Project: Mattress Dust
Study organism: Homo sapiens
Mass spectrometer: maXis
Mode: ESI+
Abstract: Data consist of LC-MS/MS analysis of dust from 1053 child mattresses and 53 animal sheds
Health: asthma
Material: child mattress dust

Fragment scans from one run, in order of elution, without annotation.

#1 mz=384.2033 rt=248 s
133.0864:13%
278.1036:12%
384.2055:100%

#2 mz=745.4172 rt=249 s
134.0865:4%
745.4187:100%

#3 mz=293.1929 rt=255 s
96.9968:3%
115.9576:3%
138.1268:6%
139.0432:10%
140.0372:4%
153.0582:9%
157.0530:11%
171.0678:19%
172.0723:4%
175.0633:6%
184.1146:4%
189.0781:14%
193.1217:6%
194.0845:45%
195.0892:5%
196.0888:4%
202.1229:4%
207.0909:4%
211.1283:6%
212.0946:100%
213.0974:10%
220.1271:4%
230.1058:65%
231.1093:8%
239.1046:8%
244.0869:3%
248.1133:21%
257.1191:6%

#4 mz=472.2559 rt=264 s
133.0839:14%
189.0414:5%
469.2484:8%
472.2541:100%

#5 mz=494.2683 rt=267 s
133.0854:14%
144.0766:5%
166.0867:5%
177.1136:4%
277.0961:4%
491.2569:7%
491.7705:5%
492.2613:4%
494.2691:100%

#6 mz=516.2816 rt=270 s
177.1107:5%
456.2687:5%
513.2721:6%
513.7726:5%
514.2808:6%
516.2822:100%

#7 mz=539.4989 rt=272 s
537.3193:100%

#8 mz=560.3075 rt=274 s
133.0852:7%
144.0752:17%
166.0909:8%
221.1395:5%
265.1680:5%
375.2005:5%
557.8043:7%
558.2933:5%
560.3073:100%

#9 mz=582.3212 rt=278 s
144.0738:6%
166.0871:9%
579.3194:6%
582.3223:100%

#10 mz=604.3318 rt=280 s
166.0865:5%
177.1117:8%
601.8201:7%
604.3348:100%

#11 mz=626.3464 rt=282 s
133.0866:10%
166.0893:9%
177.1118:10%
626.3455:100%

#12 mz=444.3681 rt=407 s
93.0700:4%
95.0859:5%
99.0441:15%
105.0698:4%
107.0862:4%
109.1015:13%
121.0996:4%
123.1164:3%
133.1008:11%
137.1303:4%
147.1146:6%
149.1303:4%
153.0920:4%
161.1322:4%
163.1477:5%
177.1606:4%
245.2255:16%
246.2258:4%
263.2356:14%
264.2370:4%
307.2620:100%
308.2657:22%
309.2689:5%
323.2612:5%
324.2584:3%
325.2724:13%
326.2733:4%
444.3668:43%

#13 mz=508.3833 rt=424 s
226.2147:100%
227.2196:18%
326.2165:11%
508.3904:5%

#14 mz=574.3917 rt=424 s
142.9366:5%
311.1252:8%
574.3905:100%

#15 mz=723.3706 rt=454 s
723.3704:100%

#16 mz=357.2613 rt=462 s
255.2327:7%
282.2772:5%
296.2943:100%
297.2958:28%
357.2594:72%

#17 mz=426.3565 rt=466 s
95.0849:4%
109.1014:4%
123.1162:2%
135.1125:2%
147.1172:3%
189.1601:2%
195.1370:2%
223.1647:2%
307.2628:100%
308.2654:26%
309.2715:3%
426.3569:17%

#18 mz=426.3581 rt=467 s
95.0845:3%
107.0859:3%
109.1014:3%
123.1169:3%
135.1162:2%
149.1313:2%
307.2632:100%
308.2666:22%
309.2710:4%
426.3583:18%

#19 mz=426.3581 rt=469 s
95.0852:6%
107.0858:2%
109.1005:5%
195.1359:2%
307.2628:100%
308.2659:26%
309.2673:3%
426.3588:20%

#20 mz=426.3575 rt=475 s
91.0523:3%
95.0841:6%
99.0443:3%
102.0899:3%
109.1013:12%
119.0871:6%
121.0986:4%
123.1142:4%
135.1163:5%
245.2217:3%
307.2619:100%
308.2643:21%
309.2673:4%
322.3087:72%
323.3109:21%
324.3085:3%
419.1661:3%
426.3564:17%

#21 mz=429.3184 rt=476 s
95.0874:8%
109.1011:7%
307.2635:24%
308.2651:18%
309.2721:7%
323.3171:5%
427.3270:5%
427.3628:7%
429.3164:100%

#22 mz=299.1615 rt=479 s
156.1779:18%
158.1899:85%
159.1927:15%
184.2062:14%
186.2210:100%
187.2239:24%

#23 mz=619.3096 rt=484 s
499.3632:8%
500.3712:4%
617.3699:3%
619.3104:100%

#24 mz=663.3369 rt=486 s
543.3854:8%
583.3776:1%
663.3376:100%

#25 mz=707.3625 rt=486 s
587.4093:3%
605.4238:4%
607.4288:3%
707.3628:100%

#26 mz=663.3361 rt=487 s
543.3903:5%
544.3958:2%
661.4537:3%
663.3361:100%

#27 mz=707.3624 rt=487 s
605.4269:3%
606.4158:3%
607.4254:3%
705.4360:2%
707.3604:100%

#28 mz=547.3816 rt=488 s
133.0856:8%
147.0759:5%
545.2791:5%
547.3824:100%

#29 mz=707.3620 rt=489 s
309.2736:4%
587.4183:7%
605.3994:4%
607.4227:5%
707.3620:100%

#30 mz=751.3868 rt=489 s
649.4315:5%
650.4504:5%
651.4503:7%
751.3838:100%
